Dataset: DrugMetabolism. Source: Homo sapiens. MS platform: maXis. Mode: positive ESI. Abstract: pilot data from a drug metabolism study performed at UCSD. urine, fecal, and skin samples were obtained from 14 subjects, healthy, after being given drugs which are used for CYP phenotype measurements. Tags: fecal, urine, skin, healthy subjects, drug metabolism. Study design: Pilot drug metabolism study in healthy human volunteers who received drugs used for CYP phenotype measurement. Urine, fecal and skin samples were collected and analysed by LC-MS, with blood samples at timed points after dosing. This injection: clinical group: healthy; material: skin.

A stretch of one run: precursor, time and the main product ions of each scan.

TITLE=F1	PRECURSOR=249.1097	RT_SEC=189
(140.062, 105),(151.068, 61),(159.066, 99),(163.111, 44),(165.083, 52),(165.117, 99),(169.121, 94),(191.113, 105),(193.084, 55),(203.105, 55)
(213.126, 63),(218.094, 52),(219.101, 83),(221.062, 83),(231.100, 66),(231.141, 66),(233.072, 58),(233.190, 52),(236.105, 58),(237.079, 69)
(238.116, 80),(249.113, 1000)
END

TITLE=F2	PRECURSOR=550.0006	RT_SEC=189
(80.050, 101),(87.039, 105),(89.055, 727),(102.063, 145),(124.078, 248),(133.083, 1000),(134.084, 119),(146.094, 134),(155.096, 316),(164.104, 103)
(168.105, 103),(175.100, 104),(177.111, 852),(178.116, 88),(188.100, 63),(199.124, 293),(221.137, 232),(233.081, 122),(265.164, 104),(337.103, 750)
(338.108, 242),(547.283, 125)
END

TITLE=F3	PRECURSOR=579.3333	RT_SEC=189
(80.049, 84),(87.039, 189),(89.055, 895),(102.062, 286),(124.078, 305),(131.066, 91),(133.083, 1000),(144.074, 175),(146.091, 227),(155.097, 388)
(166.088, 240),(168.106, 97),(175.093, 127),(177.111, 671),(188.103, 128),(199.125, 242),(210.116, 132),(221.138, 305),(232.128, 82),(243.151, 139)
(576.979, 100),(577.321, 115)
END

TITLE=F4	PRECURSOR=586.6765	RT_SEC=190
(80.049, 111),(89.055, 633),(117.090, 100),(124.078, 193),(133.083, 1000),(134.084, 91),(144.074, 344),(146.093, 202),(155.097, 182),(166.088, 382)
(177.110, 430),(188.101, 313),(210.115, 210),(221.136, 185),(232.123, 111),(234.123, 77),(283.172, 101),(583.301, 94),(583.335, 108),(583.376, 87)
(584.651, 263),(584.993, 207)
END

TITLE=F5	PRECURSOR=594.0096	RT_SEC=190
(80.049, 114),(87.039, 107),(89.055, 598),(102.064, 114),(111.068, 75),(124.077, 427),(133.082, 1000),(144.074, 75),(146.091, 199),(155.098, 260)
(166.088, 133),(168.104, 125),(177.111, 674),(178.108, 68),(188.101, 107),(199.124, 281),(210.113, 82),(221.136, 315),(243.150, 132),(265.164, 103)
(591.317, 116),(591.986, 68)
END

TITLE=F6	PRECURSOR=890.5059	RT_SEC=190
(89.055, 52),(113.053, 37),(133.079, 86),(151.074, 45),(175.095, 39),(371.233, 44),(402.240, 41),(453.260, 42),(503.298, 48),(507.289, 42)
(535.303, 42),(571.831, 38),(617.177, 53),(636.751, 42),(682.387, 39),(786.072, 40),(879.517, 76),(887.411, 87),(888.006, 99),(888.529, 135)
(888.791, 38),(890.503, 1000)
END

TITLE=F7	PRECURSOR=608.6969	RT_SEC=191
(80.049, 100),(87.039, 101),(89.055, 625),(102.063, 240),(124.078, 241),(133.083, 1000),(134.086, 61),(146.092, 272),(155.097, 411),(166.087, 119)
(168.106, 158),(175.094, 83),(177.110, 805),(178.111, 65),(188.103, 141),(190.119, 81),(199.124, 363),(210.114, 110),(221.137, 401),(243.149, 212)
(265.165, 131),(605.995, 82)
END

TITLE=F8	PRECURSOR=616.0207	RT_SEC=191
(80.049, 97),(87.038, 162),(89.055, 477),(117.086, 99),(124.077, 167),(133.083, 1000),(144.075, 322),(146.091, 207),(155.100, 106),(166.090, 334)
(168.105, 91),(175.092, 102),(177.112, 572),(188.102, 296),(199.121, 185),(210.114, 213),(221.137, 287),(232.129, 193),(254.140, 157),(309.185, 92)
(614.000, 304),(614.354, 277)
END

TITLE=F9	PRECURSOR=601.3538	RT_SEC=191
(80.052, 111),(89.055, 1000),(102.063, 192),(103.038, 129),(117.089, 153),(124.078, 289),(133.083, 915),(144.074, 415),(146.088, 146),(166.089, 541)
(175.095, 163),(177.110, 767),(188.101, 289),(221.141, 184),(232.125, 163),(243.148, 172),(257.814, 112),(265.161, 162),(598.359, 167),(599.328, 282)
(599.371, 289),(599.662, 383)
END

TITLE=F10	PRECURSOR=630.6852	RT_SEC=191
(87.039, 55),(89.055, 322),(102.064, 69),(124.076, 74),(133.082, 504),(144.073, 90),(155.096, 82),(166.086, 188),(177.110, 374),(188.102, 171)
(199.121, 89),(210.115, 117),(221.138, 137),(232.129, 122),(243.153, 91),(254.141, 68),(265.168, 52),(276.156, 99),(287.164, 55),(628.678, 203)
(629.018, 203),(630.683, 1000)
END

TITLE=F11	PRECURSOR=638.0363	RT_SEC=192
(80.049, 130),(87.040, 129),(89.056, 633),(102.065, 101),(124.077, 275),(131.067, 137),(133.083, 951),(144.074, 159),(146.089, 180),(155.097, 482)
(166.089, 180),(168.106, 165),(175.097, 96),(177.111, 1000),(199.123, 339),(212.131, 113),(221.137, 490),(243.152, 259),(265.165, 268),(309.190, 118)
(635.358, 110),(636.007, 118)
END

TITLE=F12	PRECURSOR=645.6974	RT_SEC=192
(87.039, 181),(89.054, 594),(102.063, 109),(124.076, 260),(133.082, 1000),(134.086, 124),(144.075, 306),(155.097, 286),(166.088, 320),(168.108, 128)
(177.111, 451),(188.102, 145),(199.124, 167),(210.115, 242),(221.137, 274),(243.147, 102),(254.143, 241),(287.161, 101),(643.350, 397),(643.694, 409)
(644.025, 344),(645.695, 921)
END

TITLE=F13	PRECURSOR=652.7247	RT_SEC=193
(80.050, 67),(89.056, 542),(102.064, 86),(124.077, 151),(131.065, 53),(133.084, 1000),(134.088, 61),(144.075, 153),(146.089, 105),(155.096, 172)
(166.089, 117),(168.105, 83),(177.109, 506),(188.101, 75),(199.124, 205),(221.139, 335),(232.131, 81),(243.152, 64),(265.168, 105),(283.171, 61)
(337.104, 308),(650.686, 77)
END

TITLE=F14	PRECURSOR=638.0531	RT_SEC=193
(89.056, 603),(102.063, 97),(117.089, 98),(124.077, 296),(133.083, 1000),(146.091, 150),(155.096, 234),(177.110, 830),(184.068, 84),(188.102, 123)
(190.118, 108),(199.126, 622),(210.118, 109),(219.114, 109),(221.137, 440),(243.149, 147),(265.162, 206),(309.193, 102),(349.201, 91),(351.217, 136)
(635.303, 180),(635.353, 210)
END

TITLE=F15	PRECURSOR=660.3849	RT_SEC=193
(89.055, 688),(124.076, 192),(133.082, 1000),(144.075, 130),(166.088, 675),(168.104, 212),(177.112, 552),(188.103, 299),(199.122, 163),(210.116, 229)
(221.133, 496),(232.128, 229),(254.141, 341),(265.170, 140),(276.156, 246),(301.838, 209),(309.185, 133),(349.165, 163),(351.214, 172),(658.029, 329)
(658.366, 590),(658.713, 415)
END

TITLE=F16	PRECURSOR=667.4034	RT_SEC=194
(89.055, 581),(102.064, 242),(124.078, 228),(131.065, 70),(133.083, 1000),(144.075, 106),(146.090, 229),(155.097, 359),(164.104, 108),(168.106, 168)
(175.096, 139),(177.110, 818),(188.102, 85),(199.122, 375),(221.137, 281),(243.151, 246),(321.161, 70),(351.213, 143),(367.211, 74),(497.284, 69)
(664.683, 74),(665.692, 111)
END

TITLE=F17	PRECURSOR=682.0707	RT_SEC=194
(80.048, 150),(87.040, 106),(89.055, 660),(102.062, 203),(124.077, 109),(133.083, 1000),(144.073, 110),(146.091, 157),(155.096, 259),(164.101, 124)
(166.088, 161),(168.106, 128),(177.111, 826),(188.101, 127),(199.126, 263),(221.137, 295),(265.161, 261),(351.219, 160),(365.132, 248),(367.211, 98)
(679.374, 117),(680.375, 149)
END

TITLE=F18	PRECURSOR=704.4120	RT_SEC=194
(89.054, 924),(124.078, 258),(133.084, 741),(144.075, 421),(163.079, 205),(166.088, 323),(168.102, 211),(177.111, 1000),(188.102, 769),(199.122, 528)
(210.118, 508),(219.122, 208),(221.135, 331),(231.121, 205),(232.125, 194),(254.140, 348),(265.165, 194),(351.216, 267),(375.238, 242),(702.058, 292)
(702.410, 424),(702.735, 292)
END

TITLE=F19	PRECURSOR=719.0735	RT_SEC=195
(89.056, 183),(133.082, 377),(144.076, 101),(166.089, 103),(168.105, 66),(177.111, 382),(178.114, 55),(188.100, 164),(199.122, 72),(221.138, 233)
(232.128, 130),(254.142, 76),(265.162, 119),(276.153, 96),(298.169, 73),(351.219, 90),(425.225, 54),(711.415, 79),(716.739, 88),(717.072, 257)
(717.416, 272),(719.076, 1000)
END

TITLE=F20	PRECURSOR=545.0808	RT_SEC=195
(80.049, 137),(87.039, 123),(89.055, 635),(102.064, 297),(124.077, 311),(133.083, 1000),(144.074, 47),(146.091, 273),(155.097, 304),(164.102, 53)
(166.090, 110),(168.105, 117),(175.094, 64),(177.110, 607),(188.102, 47),(199.126, 195),(221.138, 204),(243.151, 54),(254.143, 55),(335.183, 65)
(337.105, 112),(543.299, 47)
END

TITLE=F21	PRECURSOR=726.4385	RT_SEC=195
(87.039, 304),(89.055, 666),(117.087, 151),(124.077, 116),(133.084, 1000),(144.072, 145),(146.089, 195),(155.093, 135),(168.104, 229),(175.095, 188)
(177.111, 811),(188.104, 155),(199.126, 292),(210.117, 160),(221.137, 200),(232.128, 105),(254.146, 92),(265.169, 176),(287.177, 124),(309.188, 122)
(643.264, 110),(723.728, 158)
END

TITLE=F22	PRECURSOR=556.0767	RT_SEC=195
(80.050, 216),(87.040, 131),(89.055, 702),(102.064, 370),(111.069, 76),(117.089, 88),(124.078, 560),(131.068, 75),(133.083, 1000),(146.092, 289)
(155.097, 314),(166.088, 145),(168.104, 198),(175.096, 91),(177.110, 659),(188.103, 130),(199.123, 242),(221.136, 218),(243.151, 90),(265.163, 75)
(554.309, 88),(554.556, 70)
END

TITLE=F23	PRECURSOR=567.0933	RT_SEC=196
(80.049, 139),(87.039, 111),(89.055, 610),(102.063, 301),(124.077, 439),(133.083, 1000),(144.075, 81),(146.091, 307),(155.097, 385),(166.087, 157)
(168.104, 137),(175.092, 88),(177.111, 785),(188.103, 95),(199.124, 262),(210.118, 73),(221.137, 368),(232.128, 76),(243.150, 69),(265.162, 93)
(565.308, 100),(565.369, 148)
END

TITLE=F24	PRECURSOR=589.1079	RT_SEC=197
(80.049, 159),(87.040, 119),(89.055, 657),(102.064, 273),(117.088, 62),(124.077, 352),(133.083, 1000),(144.076, 62),(146.092, 283),(155.097, 362)
(166.089, 84),(168.105, 153),(177.111, 762),(188.103, 75),(199.125, 297),(210.114, 84),(221.137, 239),(243.149, 91),(254.144, 62),(265.165, 84)
(309.189, 55),(587.577, 60)
END

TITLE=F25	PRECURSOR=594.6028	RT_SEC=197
(80.049, 253),(87.039, 157),(89.055, 619),(102.063, 227),(124.078, 391),(133.083, 1000),(134.085, 91),(144.076, 210),(146.092, 212),(155.096, 216)
(166.090, 318),(168.107, 145),(177.111, 732),(188.101, 248),(199.124, 224),(210.116, 209),(221.136, 293),(232.128, 136),(243.150, 98),(254.141, 98)
(276.155, 100),(365.135, 114)
END

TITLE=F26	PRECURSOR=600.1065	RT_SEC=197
(80.050, 125),(87.040, 157),(89.055, 624),(102.064, 233),(124.078, 357),(133.083, 1000),(144.074, 74),(146.091, 317),(155.097, 255),(166.087, 120)
(168.105, 173),(177.111, 672),(188.103, 104),(190.121, 77),(199.124, 220),(221.137, 225),(232.127, 77),(243.150, 128),(265.164, 92),(597.352, 59)
(598.339, 48),(598.582, 68)
END

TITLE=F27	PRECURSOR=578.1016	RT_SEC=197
(80.049, 163),(87.039, 88),(89.054, 746),(102.064, 365),(124.077, 331),(131.068, 80),(133.083, 1000),(134.087, 131),(144.075, 119),(146.092, 274)
(155.097, 278),(166.090, 120),(168.105, 80),(175.090, 132),(177.110, 606),(188.102, 134),(199.124, 198),(221.139, 272),(243.152, 127),(365.140, 113)
(575.297, 98),(576.317, 86)
END

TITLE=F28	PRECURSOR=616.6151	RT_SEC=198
(87.040, 134),(89.055, 586),(102.063, 211),(124.078, 380),(131.067, 139),(133.084, 1000),(134.087, 110),(144.075, 256),(146.091, 227),(155.096, 221)
(166.087, 304),(168.107, 174),(177.110, 706),(188.102, 370),(199.124, 233),(210.119, 153),(221.139, 240),(232.129, 165),(235.795, 95),(243.148, 125)
(254.141, 170),(540.011, 98)
END

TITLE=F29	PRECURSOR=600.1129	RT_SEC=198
(80.050, 129),(87.040, 106),(89.055, 619),(102.063, 294),(117.087, 82),(124.078, 239),(133.083, 1000),(144.073, 106),(146.092, 263),(155.097, 314)
(166.089, 176),(168.106, 137),(177.111, 724),(188.101, 124),(199.122, 112),(210.117, 86),(221.137, 245),(243.149, 136),(254.141, 76),(265.164, 89)
(597.360, 119),(598.316, 86)
END

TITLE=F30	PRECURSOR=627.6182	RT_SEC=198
(87.039, 106),(89.055, 680),(102.065, 173),(124.078, 283),(131.067, 97),(133.082, 1000),(144.075, 166),(146.090, 254),(155.097, 239),(166.088, 280)
(168.107, 139),(177.111, 663),(188.102, 298),(190.118, 113),(199.126, 228),(210.114, 181),(221.137, 411),(232.129, 122),(243.152, 130),(276.156, 106)
(624.035, 154),(625.343, 108)
END
